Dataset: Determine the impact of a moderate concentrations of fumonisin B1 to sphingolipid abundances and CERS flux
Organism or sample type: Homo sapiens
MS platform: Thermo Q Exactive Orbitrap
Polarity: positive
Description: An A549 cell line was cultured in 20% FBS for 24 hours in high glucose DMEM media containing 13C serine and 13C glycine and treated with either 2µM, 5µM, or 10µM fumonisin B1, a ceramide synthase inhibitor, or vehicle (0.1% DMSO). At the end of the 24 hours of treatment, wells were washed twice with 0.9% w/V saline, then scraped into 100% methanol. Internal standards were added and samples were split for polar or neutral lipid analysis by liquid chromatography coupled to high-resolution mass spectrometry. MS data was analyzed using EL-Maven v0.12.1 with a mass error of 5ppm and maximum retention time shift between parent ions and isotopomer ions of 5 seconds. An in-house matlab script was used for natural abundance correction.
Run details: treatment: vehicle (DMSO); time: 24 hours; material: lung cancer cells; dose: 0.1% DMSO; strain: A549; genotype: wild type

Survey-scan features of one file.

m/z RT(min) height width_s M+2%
960.533 10.88 4.3e5 4 36
728.295 10.88 3.8e5 5 -
1552.054 10.88 3.4e5 5 -
805.323 10.88 3.0e5 3 -
1600.071 10.88 2.8e5 6 -
366.139 10.88 2.1e5 5 -
803.494 10.88 2.1e5 5 -
977.559 10.88 2.1e5 6 -
806.493 10.88 2.0e5 3 -
730.255 10.88 1.7e5 3 -
426.430 10.88 1.7e5 6 -
955.611 10.88 1.5e5 2 -
784.510 10.89 1.3e6 6 29
871.570 10.89 5.9e5 5 -
611.540 10.89 5.2e5 5 -
962.038 10.89 2.3e5 5 -
798.486 10.89 2.1e5 3 -
480.486 10.89 2.0e5 2 -
692.314 10.89 1.9e5 4 -
891.301 10.89 1.9e5 9 -
1527.059 10.90 7.6e5 6 81
723.592 10.90 5.6e5 5 -
1469.055 10.90 4.8e5 6 -
721.585 10.90 3.8e5 6 -
800.520 10.90 3.1e5 12 -
774.504 10.90 2.5e5 4 -
1530.070 10.91 1.4e6 5 40
661.438 10.91 1.3e6 4 -
583.508 10.91 4.1e5 5 -
1408.038 10.91 3.0e5 7 -
605.375 10.91 2.6e5 4 -
714.279 10.91 2.6e5 4 -
826.595 10.91 2.5e5 5 -
830.554 10.91 2.5e5 2 -
565.519 10.91 2.1e5 12 -
756.290 10.91 2.1e5 3 -
702.435 10.91 2.1e5 4 -
802.596 10.91 1.8e5 7 -
771.514 10.92 1.6e6 4 13
749.532 10.92 1.6e6 4 -
1514.065 10.92 8.6e5 4 35
662.475 10.92 3.4e5 5 -
612.543 10.92 2.6e5 5 -
978.563 10.92 2.5e5 6 -
798.278 10.92 2.4e5 4 -
521.457 10.92 2.2e5 4 -
787.489 10.92 2.0e5 3 -
776.296 10.93 1.9e6 5 -
1453.048 10.93 4.7e5 4 -
736.491 10.93 4.3e5 7 -
1511.055 10.93 2.7e5 3 -
584.525 10.93 2.1e5 3 -
924.270 10.94 1.3e6 4 63
711.541 10.94 1.3e6 4 -
1628.095 10.94 1.1e6 5 44
1625.077 10.94 3.8e5 7 96
954.605 10.94 3.1e5 5 -
677.531 10.94 3.1e5 4 -
1567.080 10.94 2.9e5 5 -
736.585 10.94 2.5e5 5 -
1471.062 10.94 1.8e5 5 -
758.286 10.95 1.5e6 5 -
852.553 10.95 1.2e6 5 -
902.577 10.95 9.8e5 4 -
752.580 10.95 5.2e5 4 -
619.561 10.95 1.9e5 3 -
531.514 10.95 1.7e5 4 -
1645.128 10.95 3.5e5 3 -
1744.151 10.95 3.2e5 5 -
972.802 10.95 2.2e5 6 -
715.582 10.96 1.5e6 3 -
814.604 10.96 8.9e5 5 -
676.528 10.96 6.1e5 6 -
872.770 10.96 3.8e5 18 -
827.555 10.96 3.6e5 4 -
892.590 10.96 3.4e5 5 -
858.279 10.96 2.8e5 4 -
1556.086 10.96 2.8e5 4 -
531.548 10.96 2.7e5 3 -
911.565 10.97 1.3e6 4 -
692.593 10.97 8.3e5 5 -
720.573 10.97 8.2e5 5 -
933.546 10.97 7.1e5 4 -
1674.082 10.97 5.6e5 6 -
1591.078 10.97 4.4e5 5 65
1785.185 10.97 3.3e5 3 -
738.543 10.97 3.1e5 4 -
550.492 10.97 2.2e5 5 -
801.524 10.97 1.8e5 4 -
1768.152 10.98 1.2e6 4 27
1649.086 10.98 9.6e5 4 -
1580.159 10.98 4.8e5 4 62
1773.107 10.98 4.2e5 5 -
866.604 10.98 2.6e5 8 -
1576.116 10.98 2.2e5 4 -
512.530 10.98 2.1e5 3 -
1692.131 10.99 7.2e5 5 62
674.584 10.99 6.6e5 5 -
925.521 10.99 6.1e5 10 -
864.595 10.99 5.9e5 6 -
1815.149 10.99 5.4e5 3 88
495.526 10.99 4.6e5 5 -
714.505 10.99 3.7e5 9 -
746.250 10.99 3.7e5 3 -
738.646 10.99 3.3e5 7 -
606.544 10.99 2.9e5 7 -
727.575 10.99 2.6e5 5 -
532.465 10.99 2.1e5 19 -
719.569 11.00 1.5e6 5 -
489.415 11.00 4.5e5 25 -
594.485 11.00 3.4e5 6 -
342.308 11.00 3.3e5 5 -
718.254 11.00 2.9e5 3 -
1454.873 11.00 2.8e5 5 -
832.570 11.00 2.7e5 12 -
609.524 11.00 2.5e5 5 -
559.494 11.00 2.4e5 20 -
828.553 11.01 1.8e6 5 17
716.522 11.01 1.6e6 6 -
1767.149 11.01 1.2e6 6 -
865.599 11.01 6.8e5 4 -
1750.120 11.01 5.2e5 5 -
735.570 11.01 5.1e5 5 -
1579.082 11.01 4.4e5 5 -
583.324 11.01 4.3e5 4 -
891.302 11.01 3.7e5 3 -
736.528 11.01 3.4e5 5 -
734.569 11.01 3.1e5 9 -
1715.115 11.01 2.4e5 5 -
1796.104 11.02 1.7e6 6 63
836.544 11.02 1.5e6 6 -
1651.091 11.02 7.3e5 7 -
1791.650 11.02 5.6e5 3 -
869.554 11.02 4.7e5 3 -
2235.430 11.02 4.6e5 4 -
2235.931 11.02 4.3e5 3 -
756.290 11.02 4.2e5 3 -
1772.102 11.02 3.2e5 7 -
1656.114 11.02 2.3e5 7 -
1726.111 11.02 1.3e6 5 66
341.305 11.02 1.2e6 4 -
791.307 11.02 7.1e5 3 -
1642.102 11.02 3.3e5 8 -
795.548 11.03 8.0e5 7 -
662.512 11.03 6.5e5 6 -
624.593 11.03 6.3e5 5 -
717.526 11.03 6.0e5 14 -
922.786 11.03 5.8e5 5 -
1724.097 11.03 4.9e5 8 -
607.566 11.03 4.5e5 6 -
1714.113 11.03 3.9e5 3 -
447.346 11.03 3.5e5 5 -
760.585 11.03 2.9e5 13 -
523.472 11.03 2.1e5 5 -
1617.096 11.04 1.0e6 6 46
792.579 11.04 9.8e5 5 -
692.334 11.04 9.2e5 4 -
1675.097 11.04 7.7e5 7 104
619.560 11.04 3.5e5 4 -
561.561 11.04 2.3e5 5 -
733.547 11.05 1.7e6 11 -
654.259 11.05 9.6e5 5 -
1696.162 11.05 5.0e5 4 -
873.774 11.05 3.5e5 10 -
714.280 11.05 3.1e5 7 -
1641.099 11.05 2.6e5 3 -
1138.755 11.05 2.4e5 4 -
1630.101 11.06 8.8e5 5 -
1699.101 11.06 8.7e5 4 -
663.453 11.06 5.6e5 17 -
1627.091 11.06 5.3e5 4 -
776.520 11.06 5.2e5 5 -
1545.085 11.06 5.1e5 3 -
1603.091 11.06 4.1e5 6 107
861.536 11.06 4.0e5 9 -
547.472 11.06 3.8e5 4 -
369.351 11.06 2.4e5 6 -
708.554 11.07 1.1e6 4 -
1606.100 11.07 8.8e5 5 30
689.494 11.07 5.0e5 9 -
858.280 11.07 4.6e5 4 -
790.313 11.07 4.4e5 4 -
876.290 11.07 4.3e5 5 -
690.498 11.07 4.0e5 10 -
517.447 11.07 4.0e5 14 -
789.576 11.07 3.3e5 5 -
736.491 11.07 3.0e5 5 -
743.541 11.08 6.6e5 17 -
714.543 11.08 4.4e5 7 -
734.550 11.08 3.0e5 10 -
694.481 11.08 2.9e5 5 -
931.529 11.08 2.7e5 9 -
1460.070 11.08 2.7e5 3 -
1577.070 11.08 2.3e5 3 -
334.186 11.08 2.3e5 5 -
823.758 11.09 1.7e6 21 -
615.535 11.09 1.6e6 5 -
760.201 11.09 6.0e5 5 42
834.526 11.09 5.6e5 7 -
1760.180 11.09 4.2e5 3 63
